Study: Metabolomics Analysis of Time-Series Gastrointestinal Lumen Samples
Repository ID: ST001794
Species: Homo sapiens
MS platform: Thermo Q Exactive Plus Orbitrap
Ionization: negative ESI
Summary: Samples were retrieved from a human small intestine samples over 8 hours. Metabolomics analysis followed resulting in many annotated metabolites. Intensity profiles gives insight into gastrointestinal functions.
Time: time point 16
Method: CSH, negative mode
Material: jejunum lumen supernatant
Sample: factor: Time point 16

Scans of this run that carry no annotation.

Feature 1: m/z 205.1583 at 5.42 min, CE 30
mz = 94.357; 179.161; 205.158
Relative intensity = 16; 15; 999

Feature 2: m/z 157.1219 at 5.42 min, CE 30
mz = 75.007; 92.049; 93.052; 98.937; 106.914; 113.096; 113.925; 157.122
Relative intensity = 45; 31; 100; 109; 24; 43; 576; 999

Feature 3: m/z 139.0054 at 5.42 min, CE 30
mz = 74.973; 96.959; 118.361; 139.005
Relative intensity = 31; 999; 29; 208

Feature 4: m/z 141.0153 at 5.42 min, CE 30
mz = 75.858; 87.128; 131.866
Relative intensity = 887; 915; 999

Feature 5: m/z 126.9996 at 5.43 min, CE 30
mz = 93.434; 99.215; 116.692
Relative intensity = 939; 999; 873

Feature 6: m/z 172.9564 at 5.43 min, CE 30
mz = 154.946; 172.956
Relative intensity = 999; 212

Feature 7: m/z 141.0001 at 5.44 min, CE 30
mz = 70.495; 78.934; 85.935; 108.639
Relative intensity = 890; 999; 909; 852

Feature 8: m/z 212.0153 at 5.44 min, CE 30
mz = 92.049; 134.027; 136.042; 141.000; 146.096; 148.112; 156.011
Relative intensity = 331; 65; 248; 337; 542; 999; 237

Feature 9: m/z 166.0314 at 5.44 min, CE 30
mz = 71.049; 75.793; 76.761; 99.053; 135.321; 138.480; 148.022; 149.536
Relative intensity = 764; 696; 826; 752; 690; 730; 999; 706

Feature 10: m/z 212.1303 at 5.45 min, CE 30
mz = 92.049; 134.027; 136.042; 141.000; 146.096; 148.112; 156.011
Relative intensity = 327; 52; 240; 376; 494; 999; 231

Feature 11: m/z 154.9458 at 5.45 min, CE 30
mz = 72.992; 107.004; 122.996; 154.946
Relative intensity = 23; 11; 12; 999

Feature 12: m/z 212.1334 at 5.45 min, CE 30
mz = 92.049; 134.026; 136.042; 141.000; 146.096; 148.112; 156.011
Relative intensity = 334; 62; 259; 336; 506; 999; 230

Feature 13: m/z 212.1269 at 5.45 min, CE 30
mz = 92.049; 134.027; 136.042; 141.000; 146.096; 148.112; 156.011
Relative intensity = 301; 51; 248; 324; 481; 999; 231

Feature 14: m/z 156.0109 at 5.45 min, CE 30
mz = 78.972; 79.980; 92.049; 156.011
Relative intensity = 20; 33; 474; 999

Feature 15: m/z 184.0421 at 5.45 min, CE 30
mz = 76.968; 94.979; 166.032; 184.042
Relative intensity = 61; 25; 110; 999

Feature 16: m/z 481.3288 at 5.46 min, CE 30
mz = 83.049; 248.094; 391.233
Relative intensity = 999; 73; 122

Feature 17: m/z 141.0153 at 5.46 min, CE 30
mz = 79.723
Relative intensity = 999

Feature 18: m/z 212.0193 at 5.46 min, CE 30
mz = 92.049; 134.026; 136.042; 141.000; 146.096; 148.112; 156.011
Relative intensity = 303; 66; 234; 365; 543; 999; 236

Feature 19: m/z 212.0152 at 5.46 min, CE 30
mz = 92.049; 134.026; 136.042; 141.000; 146.096; 148.112; 156.011
Relative intensity = 313; 50; 225; 366; 490; 999; 209

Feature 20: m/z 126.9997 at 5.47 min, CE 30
mz = 78.519
Relative intensity = 999

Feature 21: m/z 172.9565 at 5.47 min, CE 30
mz = 76.968; 154.946; 172.956
Relative intensity = 21; 999; 194

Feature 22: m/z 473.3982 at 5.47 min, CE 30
mz = 267.270; 473.398
Relative intensity = 18; 999

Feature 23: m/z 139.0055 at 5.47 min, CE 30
mz = 76.907; 80.512; 96.958; 121.580; 139.006
Relative intensity = 43; 56; 999; 57; 260

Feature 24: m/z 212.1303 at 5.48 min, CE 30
mz = 92.049; 134.026; 136.042; 141.000; 146.096; 148.112; 156.011; 196.850; 212.133
Relative intensity = 303; 48; 226; 370; 469; 999; 217; 83; 63

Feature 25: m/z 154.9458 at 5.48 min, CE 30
mz = 72.991; 98.059; 154.946
Relative intensity = 39; 11; 999

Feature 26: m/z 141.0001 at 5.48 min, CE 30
mz = 74.158; 127.118; 131.247
Relative intensity = 999; 979; 914

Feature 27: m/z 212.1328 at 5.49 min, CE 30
mz = 92.049; 134.027; 136.042; 141.000; 146.096; 148.112; 156.011
Relative intensity = 326; 62; 233; 388; 487; 999; 223

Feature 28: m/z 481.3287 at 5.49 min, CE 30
mz = 77.905; 83.049; 299.708; 391.233
Relative intensity = 424; 999; 521; 648

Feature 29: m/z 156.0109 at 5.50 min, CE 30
mz = 78.972; 79.979; 92.049; 139.077; 156.011
Relative intensity = 35; 34; 481; 10; 999

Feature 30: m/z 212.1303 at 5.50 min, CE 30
mz = 92.049; 134.027; 136.042; 141.000; 146.096; 148.112; 156.011; 197.956
Relative intensity = 311; 52; 250; 326; 496; 999; 213; 50
